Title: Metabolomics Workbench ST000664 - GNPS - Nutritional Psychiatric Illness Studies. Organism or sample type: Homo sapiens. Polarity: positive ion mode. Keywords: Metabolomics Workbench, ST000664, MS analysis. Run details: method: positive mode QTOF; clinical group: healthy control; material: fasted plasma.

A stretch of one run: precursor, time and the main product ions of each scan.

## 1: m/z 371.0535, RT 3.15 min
371.0527 100
195.0362 68
116.9675 52
59.0632 17
232.9834 16
353.0371 13
159.0086 11
268.9451 9
266.9961 7
134.9770 7
329.0073 6
310.9871 6
268.2595 6
355.0667 5
355.2130 5
329.0195 5
294.9984 4
293.0000 3

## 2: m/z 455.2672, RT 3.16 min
321.2101 100
455.2650 66
395.2484 21
339.2203 12
261.0994 3
323.2182 3

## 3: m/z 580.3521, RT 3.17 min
195.0354 100
580.3518 31
544.4645 18
562.4750 14
116.9671 14
386.2296 7
562.4984 4

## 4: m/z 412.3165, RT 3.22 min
275.2567 100
218.0216 89
217.0162 88
412.3202 44
293.0022 43
232.9837 30
100.1141 18
352.0477 17
395.2369 13
395.2948 12
107.0727 11
352.3101 11
330.2462 10
89.0615 7
394.3712 6
352.3252 6
150.0325 5
250.9920 5

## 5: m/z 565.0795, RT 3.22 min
371.0540 100
195.0367 24
329.0075 13
565.0788 13
268.9529 4
311.0013 4
353.0417 4
116.9701 3
159.0125 2

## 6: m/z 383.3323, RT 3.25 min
323.2243 100
383.3282 31
341.2337 19
324.2307 6
309.2064 4
359.2552 2

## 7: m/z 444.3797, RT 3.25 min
324.2266 100
310.2119 59
384.2517 38
323.2225 22
309.2121 21
59.0633 15
342.2336 13
328.2263 13
311.2896 11
100.1135 10
427.3192 9
341.2350 9
342.2539 6
297.2451 4
426.2709 4
402.2589 4
342.2433 3
325.2255 3

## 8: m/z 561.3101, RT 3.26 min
217.0168 100
561.3091 28
367.2821 12

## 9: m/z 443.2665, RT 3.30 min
323.2260 100
443.2644 54
309.2103 50
383.2464 20
341.2355 17
327.2197 7
383.2729 4
401.2554 4
359.2440 2

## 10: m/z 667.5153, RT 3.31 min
667.5140 100
323.2270 38
607.4983 33
309.2100 18
341.2352 7
383.2504 7
327.2202 4
625.5159 2
401.2636 1
382.2607 1
625.4968 1
324.2293 1

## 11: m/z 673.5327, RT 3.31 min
329.2421 100
673.5296 54
367.2794 18
389.2607 7
638.4637 2
631.5021 2

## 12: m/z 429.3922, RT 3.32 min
371.0558 100
281.2439 34
195.0379 34
309.2395 27
195.0292 25
59.0637 23
412.3550 21
370.3015 20
116.9672 19
329.0246 19
355.2315 15
263.2274 8
311.0042 5
295.1940 4
73.0487 4
133.0966 3

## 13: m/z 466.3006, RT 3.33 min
431.2613 100
406.2182 66
449.2636 21
324.2258 18
323.2188 15
449.1070 9
122.0841 8
449.3596 7
342.2332 6
71.0957 4
449.2841 3
424.2318 3
253.2502 2
401.2550 2

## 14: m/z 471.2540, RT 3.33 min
328.2925 100
471.2531 77
436.2857 43
454.2194 34
454.2944 17
327.2903 14
328.0853 11
370.1319 11
412.1688 6
369.1265 5
329.2355 4
165.0323 4
411.0326 3

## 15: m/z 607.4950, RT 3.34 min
607.4960 100
323.2265 88
341.2371 29
59.0626 4
262.9825 3
549.4019 2
547.2627 2
367.2727 2

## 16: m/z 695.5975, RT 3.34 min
351.3080 100
695.5934 20
580.5392 14
411.0368 13
350.3088 10
217.0175 10
635.4948 5
635.4638 4
333.2988 3
411.0585 2

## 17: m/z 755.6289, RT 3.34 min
411.0424 100
217.0174 70
755.6337 38
471.2921 30
411.2524 22
327.2932 20
329.2451 17
345.2962 14
415.2638 11
415.3022 9
367.2755 9
323.2281 8
655.4315 8
59.0615 5
471.2660 3

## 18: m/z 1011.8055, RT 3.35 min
667.5153 100
1011.8074 86
727.5410 11
383.2512 5
309.2097 3
951.7687 3
635.4951 3
951.7939 2
653.4885 2

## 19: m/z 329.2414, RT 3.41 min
329.2434 100
195.0317 10
98.9833 7
268.2647 5
232.9768 3
59.0630 2
116.9754 2
62.0632 2

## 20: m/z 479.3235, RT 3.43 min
461.3833 100
59.0644 40
443.3693 25
415.3842 22
443.3866 20
176.0698 9
195.0322 9
112.0744 8
100.1200 8
141.0759 8
309.2195 4
164.0715 4
140.0687 3

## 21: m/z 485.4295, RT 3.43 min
100.1133 100
326.2881 69
384.2403 48
324.2280 47
382.3669 26
365.1375 12
427.0111 10
485.4320 7
323.2179 6
323.2332 6
59.0628 5

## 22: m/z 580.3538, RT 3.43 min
195.0354 100
580.3472 22
116.9704 9
562.5087 6
545.4471 2

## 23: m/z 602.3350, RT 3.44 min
217.0182 100
408.2962 78
408.3177 72
584.4824 71
482.2190 65
221.1704 61
468.2068 38
250.1876 19
319.1911 11
250.1731 9
192.1201 8

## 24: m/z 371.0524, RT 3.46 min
371.0532 100
195.0351 77
116.9676 47
59.0629 33
329.0097 23
353.0381 17
310.9932 9
134.9768 8
118.9844 6
232.9823 5
268.9492 5
309.2734 5
293.0111 5
268.2649 5
152.9908 4
252.9480 4
250.9956 3
135.1192 3

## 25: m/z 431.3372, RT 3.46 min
237.0852 100
195.0367 67
116.9669 20
413.3214 12
134.9769 5
343.0187 2
152.9901 2
59.0619 2

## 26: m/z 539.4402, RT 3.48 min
539.4418 100
59.0631 46
477.3095 18
195.0347 8
463.3815 4
537.7169 3
504.4124 3
119.0849 3
329.2280 3
184.0695 2
478.3893 2
116.9696 2
479.2772 2
477.3511 2
405.2332 1
521.4382 1
185.0991 1

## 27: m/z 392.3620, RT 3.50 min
149.0224 100
59.0631 66
150.0264 49
392.3591 37
167.0344 15
280.1623 12
271.9376 5
113.0593 5
168.0387 5
289.9628 5
256.2625 5
57.0718 4
314.9229 3
279.1595 2
375.2897 2
375.3382 2
374.1942 2
71.0872 2

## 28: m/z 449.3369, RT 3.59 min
449.3384 100
59.0632 87
342.3076 85
414.3239 49
432.3391 47
432.3182 15
195.0379 13
396.3213 10
255.1225 7
367.2783 7
414.3535 6
129.0569 6
254.9742 4
95.0868 4
341.3122 4
373.0564 4
341.2939 4
116.9645 4

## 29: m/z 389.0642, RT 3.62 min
195.0358 100
116.9679 27
371.0547 21
389.0648 7
134.9791 4

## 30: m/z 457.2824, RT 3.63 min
323.2260 100
457.2833 70
341.2367 16
397.2606 10
